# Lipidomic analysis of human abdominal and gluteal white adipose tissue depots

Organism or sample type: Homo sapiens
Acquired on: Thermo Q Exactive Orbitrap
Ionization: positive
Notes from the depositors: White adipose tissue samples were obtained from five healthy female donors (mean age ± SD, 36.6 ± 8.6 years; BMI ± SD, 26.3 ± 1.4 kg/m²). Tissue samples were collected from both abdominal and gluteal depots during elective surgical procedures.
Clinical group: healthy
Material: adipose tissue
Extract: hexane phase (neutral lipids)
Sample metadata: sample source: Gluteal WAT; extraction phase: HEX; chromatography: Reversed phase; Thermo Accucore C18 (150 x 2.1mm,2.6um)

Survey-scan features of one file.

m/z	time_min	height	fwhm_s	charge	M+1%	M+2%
750.626	13.84	1.5e5	46	-	-	-
533.443	13.84	1.3e5	11	-	-	-
411.173	13.84	1.2e5	225	-	-	-
288.254	13.84	1.1e5	75	-	-	-
490.871	13.84	1.0e5	196	-	-	-
425.366	13.84	9.8e4	24	-	-	-
373.295	13.84	9.7e4	35	-	-	-
412.854	13.84	9.4e4	22	-	-	-
549.919	13.84	9.1e4	24	-	-	-
879.748	13.84	9.0e4	24	-	-	-
432.333	13.84	8.6e4	32	-	-	-
792.672	13.89	1.5e6	21	1	57	21
709.618	13.89	1.3e6	16	-	-	-
735.555	13.89	4.6e5	16	1	51	-
724.608	13.89	1.7e5	48	-	-	-
674.413	13.89	1.2e5	241	-	-	-
356.289	13.89	9.9e4	35	-	-	-
404.302	13.89	9.7e4	190	-	-	-
682.364	13.89	9.3e4	16	-	-	-
600.571	13.93	1.0e6	13	1	40	17
409.332	13.93	2.2e5	19	-	-	-
837.659	13.93	2.2e5	67	1	45	-
820.704	13.93	1.8e5	27	1	50	-
410.857	13.93	1.6e5	425	-	-	-
824.699	13.93	1.1e5	19	-	-	-
507.139	13.93	1.0e5	201	-	-	-
797.628	13.97	1.0e6	19	1	51	16
876.733	13.97	2.2e5	37	1	67	-
549.488	13.97	2.1e5	13	-	-	-
813.602	13.97	2.0e5	38	-	-	-
605.513	13.97	1.3e5	11	-	-	-
427.847	13.97	1.0e5	48	-	-	-
812.646	13.97	9.6e4	19	-	-	-
283.227	13.97	8.0e4	30	-	-	-
766.656	14.02	1.6e6	29	1	52	15
437.876	14.02	2.5e5	386	-	-	-
381.300	14.02	1.8e5	27	-	-	-
852.730	14.02	1.3e5	29	-	-	-
290.867	14.02	1.0e5	86	-	-	-
857.684	14.02	1.0e5	11	-	-	-
732.614	14.06	1.6e6	29	-	-	-
771.612	14.06	1.3e6	19	1	52	15
737.570	14.06	9.1e5	29	1	50	-
753.546	14.06	2.7e5	27	1	50	-
269.227	14.06	1.3e5	13	-	-	-
514.410	14.06	9.2e4	67	-	-	-
727.528	14.11	1.6e6	16	1	37	-
734.629	14.11	1.3e6	24	1	56	14
657.582	14.11	3.9e5	21	-	-	-
745.596	14.11	3.5e5	19	1	42	-
787.586	14.11	2.9e5	24	1	47	-
436.872	14.11	1.2e5	94	-	-	-
298.246	14.11	8.8e4	48	-	-	-
469.394	14.11	8.0e4	43	-	-	-
860.271	14.15	3.6e5	11	-	-	-
902.747	14.15	2.4e5	59	1	64	-
355.070	14.15	2.1e5	11	-	-	-
904.832	14.15	2.1e5	338	-	-	-
317.115	14.15	1.2e5	40	-	-	-
588.553	14.15	1.1e5	62	-	-	-
730.528	14.15	1.1e5	16	-	-	-
546.832	14.15	9.5e4	83	-	-	-
493.390	14.15	9.4e4	19	-	-	-
311.258	14.15	9.2e4	62	-	-	-
442.126	14.15	9.0e4	62	-	-	-
392.265	14.15	8.9e4	32	-	-	-
513.420	14.15	8.6e4	19	-	-	-
429.241	14.20	9.0e5	62	1	30	-
740.641	14.20	4.1e5	29	1	61	-
755.655	14.20	3.2e5	11	-	-	-
777.638	14.20	2.6e5	11	-	-	-
631.528	14.20	2.2e5	11	-	-	-
383.316	14.20	2.2e5	29	-	-	-
369.888	14.20	1.7e5	319	-	-	-
493.123	14.20	1.5e5	327	-	-	-
459.303	14.20	1.3e5	62	-	-	-
794.724	14.20	1.2e5	292	-	-	-
538.399	14.20	1.1e5	70	-	-	-
628.499	14.20	1.1e5	38	-	-	-
689.513	14.20	1.1e5	16	-	-	-
317.886	14.20	9.2e4	35	-	-	-
652.553	14.20	8.2e4	24	-	-	-
733.618	14.24	8.1e5	29	-	-	-
701.410	14.24	7.5e5	16	1	41	-
399.179	14.24	3.6e5	94	-	-	-
681.422	14.24	3.0e5	16	1	55	46
760.643	14.24	2.2e5	27	-	-	-
594.582	14.24	2.2e5	11	-	-	-
858.720	14.24	2.2e5	75	-	-	-
709.514	14.24	2.0e5	35	-	-	-
311.930	14.24	1.9e5	471	-	-	-
416.374	14.24	1.6e5	305	-	-	-
575.504	14.24	1.5e5	27	-	-	-
422.327	14.24	1.4e5	150	-	-	-
267.172	14.24	1.4e5	332	-	-	-
412.854	14.24	1.3e5	59	-	-	-
268.199	14.24	1.2e5	32	-	-	-
571.932	14.24	1.2e5	35	-	-	-
364.343	14.24	1.1e5	72	-	-	-
571.462	14.24	1.0e5	43	-	-	-
